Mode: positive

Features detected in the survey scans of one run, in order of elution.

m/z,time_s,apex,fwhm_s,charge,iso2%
293.229,548,4.5e0,4,-,-
796.368,549,8.6e1,4,-,-
281.104,549,6.6e1,4,-,-
147.067,549,2.4e1,9,-,-
122.071,549,1.4e1,3,-,-
153.987,549,1.3e1,3,-,-
156.982,549,1.4e1,3,-,-
129.052,549,1.3e1,7,-,-
113.967,550,6.2e1,4,-,-
111.984,550,2.6e1,6,-,-
114.965,550,1.0e1,3,-,-
186.965,550,4.8e1,4,-,-
281.108,550,4.6e1,3,-,-
486.106,551,5.5e1,5,-,-
441.098,551,1.3e1,4,-,-
169.989,552,1.6e1,2,-,-
119.052,552,1.3e1,3,-,-
141.965,552,5.6e1,5,-,-
112.017,552,5.3e1,5,-,-
268.134,552,2.0e1,4,-,-
213.891,552,5.1e0,4,-,-
111.978,553,1.9e1,5,-,-
182.990,554,2.0e1,4,-,-
139.019,554,8.1e0,3,-,-
241.889,555,2.5e1,7,-,-
154.992,555,2.5e1,3,-,-
130.969,556,6.4e1,20,-,-
507.275,556,1.8e1,6,-,-
172.986,557,8.4e0,4,-,-
539.207,557,6.1e0,5,-,-
112.019,557,5.8e1,7,-,-
139.994,557,3.2e1,5,-,-
185.987,557,6.1e0,5,-,-
159.966,558,1.7e1,4,-,-
155.002,558,2.2e1,5,-,-
117.964,558,1.1e1,4,-,-
100.011,559,8.9e0,2,-,-
117.933,559,6.1e0,6,-,-
141.967,560,7.0e1,4,-,-
143.966,561,2.3e1,5,-,-
111.520,561,2.0e1,6,-,-
113.015,561,1.1e1,6,-,-
259.884,561,4.1e0,2,-,-
337.280,561,1.9e1,4,-,-
112.521,561,1.0e1,10,-,-
139.018,561,7.6e0,5,-,-
100.013,562,8.1e0,2,-,-
101.513,562,6.6e0,3,-,-
467.275,563,4.3e1,4,-,-
158.010,563,1.1e1,2,-,-
172.001,563,1.7e1,5,-,-
110.019,564,4.0e1,13,-,-
182.984,564,2.1e1,4,-,-
155.010,564,1.4e1,4,-,-
140.991,565,1.6e1,4,-,-
125.976,566,9.0e0,4,-,-
139.987,567,2.7e1,8,-,-
126.967,568,7.9e0,5,-,-
111.524,568,2.3e1,3,-,-
113.967,569,7.8e1,71,-,-
100.509,569,3.0e1,23,-,-
143.963,569,2.0e1,3,-,-
112.523,569,1.8e1,5,-,-
130.971,569,6.1e1,6,-,-
124.966,569,7.1e0,4,-,-
141.965,570,7.1e1,6,-,-
111.978,570,2.1e1,5,-,-
293.206,570,8.1e0,4,-,-
112.019,571,6.1e1,9,-,-
154.980,571,1.4e1,4,-,-
156.959,571,7.1e0,3,-,-
387.190,571,1.7e1,4,-,-
276.216,572,3.0e0,5,-,-
449.273,572,3.2e1,4,-,-
169.996,572,1.5e1,4,-,-
111.983,573,3.0e1,5,-,-
117.960,573,1.3e1,6,-,-
128.957,574,5.6e1,10,-,-
139.024,574,9.7e0,5,-,-
112.515,575,1.3e1,6,-,-
101.075,576,8.1e0,3,-,-
111.520,577,2.5e1,9,-,-
159.970,577,1.8e1,6,-,-
110.018,577,4.1e1,12,-,-
100.509,578,3.2e1,13,-,-
154.988,578,1.5e1,6,-,-
165.994,578,1.0e1,3,-,-
194.131,578,1.8e1,4,-,-
145.951,578,1.4e1,4,-,-
176.981,578,7.1e0,5,-,-
241.895,580,1.4e1,6,-,-
142.956,580,4.1e0,4,-,-
113.019,581,1.4e1,8,-,-
171.151,581,7.1e0,3,-,-
101.008,581,5.1e0,4,-,-
112.967,582,2.1e1,9,-,-
944.358,582,3.0e0,8,-,-
111.980,584,2.5e1,7,-,-
115.964,584,2.1e1,4,-,-
313.293,584,1.5e1,4,-,-
